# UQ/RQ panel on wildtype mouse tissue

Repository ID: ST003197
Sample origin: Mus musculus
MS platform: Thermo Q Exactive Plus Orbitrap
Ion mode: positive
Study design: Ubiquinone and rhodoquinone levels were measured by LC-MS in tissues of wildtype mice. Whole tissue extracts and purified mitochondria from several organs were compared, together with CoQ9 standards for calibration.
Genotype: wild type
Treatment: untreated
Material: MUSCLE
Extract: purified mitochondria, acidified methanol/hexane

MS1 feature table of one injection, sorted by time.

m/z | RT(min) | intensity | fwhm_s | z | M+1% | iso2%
690.735 | 9.72 | 3.0e4 | 2 | - | - | -
636.772 | 9.72 | 2.6e4 | 2 | - | - | -
625.737 | 9.72 | 2.5e4 | 1 | - | - | -
702.543 | 9.72 | 2.4e4 | 3 | - | - | -
716.666 | 9.72 | 2.1e4 | 2 | - | - | -
604.778 | 9.72 | 2.0e4 | 1 | - | - | -
659.709 | 9.72 | 2.0e4 | 2 | - | - | -
764.649 | 9.72 | 1.9e4 | 2 | - | - | -
693.705 | 9.72 | 1.9e4 | 2 | - | - | -
699.759 | 9.72 | 1.8e4 | 2 | - | - | -
675.705 | 9.72 | 1.8e4 | 1 | - | - | -
848.607 | 9.72 | 1.5e4 | 2 | - | - | -
827.621 | 9.72 | 1.5e4 | 2 | - | - | -
745.680 | 9.72 | 1.3e4 | 2 | - | - | -
817.608 | 9.72 | 1.3e4 | 1 | - | - | -
631.782 | 9.73 | 4.7e4 | 2 | - | - | -
678.699 | 9.73 | 3.2e4 | 2 | - | - | -
679.696 | 9.73 | 3.2e4 | 2 | - | - | -
681.700 | 9.73 | 2.6e4 | 1 | - | - | -
630.788 | 9.73 | 2.6e4 | 2 | - | - | -
620.764 | 9.73 | 2.5e4 | 2 | - | - | -
787.594 | 9.73 | 2.2e4 | 3 | - | - | -
676.683 | 9.73 | 2.1e4 | 2 | - | - | -
635.771 | 9.73 | 2.0e4 | 2 | - | - | -
661.716 | 9.73 | 1.9e4 | 1 | - | - | -
728.688 | 9.73 | 1.9e4 | 2 | - | - | -
784.578 | 9.73 | 1.9e4 | 1 | - | - | -
659.698 | 9.73 | 1.8e4 | 2 | - | - | -
773.446 | 9.73 | 1.7e4 | 3 | - | - | -
615.717 | 9.73 | 1.6e4 | 2 | - | - | -
653.689 | 9.73 | 1.6e4 | 2 | - | - | -
695.698 | 9.73 | 1.6e4 | 1 | - | - | -
698.659 | 9.73 | 1.5e4 | 1 | - | - | -
946.561 | 9.73 | 1.4e4 | 3 | - | - | -
891.536 | 9.73 | 1.3e4 | 1 | - | - | -
655.794 | 9.73 | 1.3e4 | 1 | - | - | -
898.739 | 9.73 | 1.3e4 | 1 | - | - | -
711.670 | 9.73 | 1.2e4 | 2 | - | - | -
700.773 | 9.73 | 2.8e4 | 1 | - | - | -
691.731 | 9.73 | 2.5e4 | 2 | - | - | -
706.697 | 9.73 | 2.1e4 | 2 | - | - | -
657.986 | 9.73 | 2.0e4 | 2 | 1 | 42 | -
660.711 | 9.73 | 1.9e4 | 2 | - | - | -
858.710 | 9.73 | 1.9e4 | 2 | - | - | -
846.612 | 9.73 | 1.9e4 | 1 | - | - | -
687.743 | 9.73 | 1.8e4 | 1 | - | - | -
836.557 | 9.73 | 1.8e4 | 1 | - | - | -
791.573 | 9.73 | 1.8e4 | 1 | - | - | -
725.694 | 9.73 | 1.8e4 | 1 | - | - | -
627.787 | 9.73 | 1.7e4 | 2 | - | - | -
805.596 | 9.73 | 1.7e4 | 3 | - | - | -
828.635 | 9.73 | 1.7e4 | 2 | - | - | -
665.673 | 9.73 | 1.6e4 | 2 | - | - | -
801.612 | 9.73 | 1.6e4 | 2 | - | - | -
651.682 | 9.73 | 1.6e4 | 1 | - | - | -
617.800 | 9.73 | 1.5e4 | 2 | - | - | -
852.655 | 9.73 | 1.5e4 | 1 | - | - | -
608.784 | 9.73 | 1.5e4 | 2 | - | - | -
797.637 | 9.73 | 1.4e4 | 1 | - | - | -
900.570 | 9.73 | 1.4e4 | 2 | - | - | -
928.585 | 9.73 | 1.4e4 | 3 | - | - | -
758.700 | 9.73 | 1.2e4 | 2 | - | - | -
812.630 | 9.73 | 2.2e4 | 1 | - | - | -
614.720 | 9.73 | 1.9e4 | 2 | - | - | -
858.691 | 9.73 | 1.6e4 | 2 | - | - | -
898.577 | 9.73 | 1.6e4 | 1 | - | - | -
714.668 | 9.73 | 1.5e4 | 1 | - | - | -
669.421 | 9.73 | 1.4e4 | 2 | - | - | -
671.759 | 9.73 | 1.4e4 | 2 | - | - | -
871.705 | 9.73 | 1.2e4 | 2 | - | - | -
732.419 | 9.73 | 1.2e4 | 4 | - | - | -
818.600 | 9.73 | 2.3e4 | 2 | - | - | -
688.729 | 9.73 | 1.9e4 | 1 | - | - | -
616.793 | 9.73 | 1.5e4 | 2 | - | - | -
873.713 | 9.73 | 1.5e4 | 4 | - | - | -
948.552 | 9.73 | 1.4e4 | 2 | - | - | -
618.789 | 9.73 | 1.4e4 | 1 | - | - | -
667.675 | 9.73 | 1.3e4 | 1 | - | - | -
629.784 | 9.73 | 1.3e4 | 2 | - | - | -
901.766 | 9.74 | 3.1e4 | 2 | - | - | -
832.602 | 9.74 | 1.9e4 | 2 | - | - | -
663.708 | 9.74 | 1.7e4 | 2 | - | - | -
844.666 | 9.74 | 1.5e4 | 3 | - | - | -
603.778 | 9.74 | 1.4e4 | 2 | - | - | -
744.684 | 9.74 | 1.4e4 | 1 | - | - | -
929.576 | 9.74 | 1.4e4 | 2 | - | - | -
764.529 | 9.74 | 1.3e4 | 1 | - | - | -
755.699 | 9.74 | 1.3e4 | 1 | - | - | -
602.781 | 9.74 | 1.2e4 | 2 | - | - | -
835.604 | 9.74 | 3.3e4 | 2 | - | - | -
758.581 | 9.74 | 2.5e4 | 3 | - | - | -
821.610 | 9.74 | 1.3e4 | 1 | - | - | -
760.449 | 9.74 | 1.3e4 | 4 | - | - | -
780.584 | 9.74 | 1.4e4 | 1 | - | - | -
930.592 | 9.74 | 1.3e4 | 1 | - | - | -
619.759 | 9.74 | 1.6e4 | 1 | - | - | -
895.708 | 9.74 | 1.5e4 | 2 | - | - | -
872.706 | 9.75 | 2.5e4 | 1 | - | - | -
806.446 | 9.75 | 2.5e4 | 4 | 1 | 61 | -
789.515 | 9.75 | 1.8e4 | 4 | - | - | -
872.731 | 9.75 | 2.5e4 | 6 | - | - | -
930.780 | 9.75 | 1.6e4 | 5 | - | - | -
903.755 | 9.75 | 1.5e4 | 1 | - | - | -
720.567 | 9.75 | 1.5e4 | 2 | - | - | -
886.768 | 9.76 | 2.6e4 | 4 | - | - | -
805.442 | 9.76 | 2.1e4 | 4 | - | - | -
784.587 | 9.76 | 1.9e4 | 7 | - | - | -
752.553 | 9.76 | 3.9e4 | 5 | 1 | 42 | -
783.573 | 9.76 | 2.1e4 | 5 | - | - | -
748.518 | 9.76 | 1.7e4 | 1 | - | - | -
730.572 | 9.76 | 3.9e4 | 8 | - | - | -
763.607 | 9.76 | 2.7e4 | 6 | - | - | -
746.579 | 9.76 | 1.5e4 | 5 | - | - | -
839.554 | 9.76 | 1.3e4 | 6 | - | - | -
884.742 | 9.76 | 1.2e4 | 4 | - | - | -
732.556 | 9.76 | 2.4e4 | 2 | - | - | -
777.555 | 9.76 | 1.9e4 | 4 | - | - | -
929.779 | 9.77 | 4.9e4 | 7 | - | - | -
808.583 | 9.77 | 4.9e4 | 9 | - | - | -
794.569 | 9.77 | 2.5e4 | 5 | - | - | -
811.601 | 9.77 | 2.4e4 | 5 | - | - | -
778.562 | 9.77 | 2.2e4 | 1 | - | - | -
724.529 | 9.77 | 1.8e4 | 6 | - | - | -
758.571 | 9.77 | 4.8e4 | 9 | 1 | 57 | -
702.539 | 9.77 | 3.2e4 | 5 | - | - | -
858.707 | 9.77 | 2.1e4 | 3 | 1 | 56 | -
873.735 | 9.77 | 1.7e4 | 2 | - | - | -
804.439 | 9.77 | 1.5e4 | 6 | - | - | -
874.711 | 9.77 | 1.3e4 | 2 | - | - | -
792.557 | 9.77 | 4.8e4 | 9 | 1 | 47 | -
786.603 | 9.77 | 3.8e4 | 9 | 1 | 52 | -
768.560 | 9.77 | 1.7e4 | 9 | - | - | -
724.520 | 9.77 | 1.6e4 | 2 | - | - | -
927.761 | 9.77 | 1.4e4 | 3 | - | - | -
744.560 | 9.77 | 1.4e4 | 6 | - | - | -
887.764 | 9.77 | 1.3e4 | 5 | - | - | -
735.573 | 9.78 | 4.2e4 | 9 | - | - | -
870.707 | 9.78 | 1.9e4 | 4 | 1 | 53 | -
841.556 | 9.78 | 1.7e4 | 3 | - | - | -
723.510 | 9.78 | 1.3e4 | 4 | - | - | -
840.564 | 9.78 | 3.3e4 | 17 | - | - | -
838.542 | 9.78 | 2.9e4 | 7 | - | - | -
703.534 | 9.78 | 2.1e4 | 7 | - | - | -
846.616 | 9.78 | 2.1e4 | 10 | 1 | 63 | -
813.695 | 9.78 | 1.6e4 | 4 | - | - | -
675.498 | 9.78 | 1.2e4 | 9 | - | - | -
731.578 | 9.78 | 1.6e4 | 5 | - | - | -
902.759 | 9.78 | 2.9e4 | 5 | 1 | 38 | -
816.715 | 9.78 | 1.8e4 | 4 | - | - | -
818.592 | 9.79 | 2.3e4 | 11 | - | - | -
651.535 | 9.79 | 1.7e4 | 7 | 1 | 46 | -
814.528 | 9.79 | 1.6e4 | 2 | - | - | -
606.553 | 9.79 | 2.6e4 | 11 | - | - | -
767.556 | 9.79 | 1.2e4 | 2 | - | - | -
725.518 | 9.79 | 1.7e4 | 8 | 1 | 58 | -
814.543 | 9.79 | 1.6e4 | 3 | - | - | -
837.545 | 9.79 | 4.5e4 | 9 | - | - | -
812.533 | 9.79 | 2.5e4 | 12 | - | - | -
748.514 | 9.79 | 1.5e4 | 3 | - | - | -
749.530 | 9.80 | 3.2e4 | 14 | 1 | 77 | -
759.572 | 9.80 | 2.1e4 | 6 | - | - | -
724.522 | 9.80 | 1.2e4 | 5 | - | - | -
747.505 | 9.81 | 1.7e4 | 2 | - | - | -
811.604 | 9.81 | 1.2e4 | 4 | - | - | -
841.567 | 9.81 | 1.6e4 | 14 | - | - | -
789.624 | 9.82 | 2.0e4 | 1 | - | - | -
720.559 | 9.82 | 1.9e4 | 13 | - | - | -
801.434 | 9.83 | 1.4e4 | 3 | 1 | 56 | -
787.602 | 9.83 | 1.4e4 | 2 | - | - | -
803.449 | 9.84 | 2.0e4 | 9 | 1 | 46 | -
747.506 | 9.86 | 1.4e4 | 5 | - | - | -
789.621 | 9.88 | 1.4e4 | 2 | - | - | -
767.561 | 9.89 | 1.4e4 | 5 | - | - | -
752.559 | 9.89 | 1.5e4 | 3 | - | - | -
788.616 | 9.90 | 3.0e4 | 2 | - | - | -
702.539 | 9.90 | 1.4e4 | 8 | - | - | -
816.713 | 9.91 | 1.4e4 | 7 | - | - | -
776.554 | 9.91 | 1.2e4 | 2 | - | - | -
789.641 | 9.94 | 1.8e4 | 7 | - | - | -
835.607 | 9.96 | 1.7e4 | 5 | - | - | -
767.560 | 9.98 | 1.9e4 | 7 | - | - | -
816.711 | 9.99 | 1.3e4 | 4 | - | - | -
708.500 | 9.99 | 1.5e4 | 10 | 1 | 52 | -
752.542 | 9.99 | 1.2e4 | 1 | - | - | -
789.638 | 10.00 | 1.4e4 | 1 | - | - | -
786.607 | 10.00 | 1.3e4 | 5 | - | - | -
772.515 | 10.01 | 1.9e4 | 5 | 1 | 34 | -
725.514 | 10.02 | 1.3e4 | 11 | - | - | -
747.503 | 10.02 | 1.2e4 | 5 | - | - | -
812.530 | 10.02 | 2.5e4 | 11 | - | - | -
786.485 | 10.03 | 2.9e4 | 4 | - | - | -
771.514 | 10.03 | 3.7e4 | 5 | - | - | -
793.482 | 10.03 | 1.3e4 | 2 | - | - | -
813.540 | 10.04 | 1.3e4 | 34 | - | - | -
769.493 | 10.04 | 1.9e4 | 5 | - | - | -
745.496 | 10.04 | 1.5e4 | 4 | - | - | -
619.310 | 10.05 | 1.2e4 | 2 | - | - | -
810.597 | 10.05 | 1.8e4 | 3 | - | - | -
708.494 | 10.05 | 1.3e4 | 3 | - | - | -
787.490 | 10.06 | 1.3e4 | 7 | - | - | -
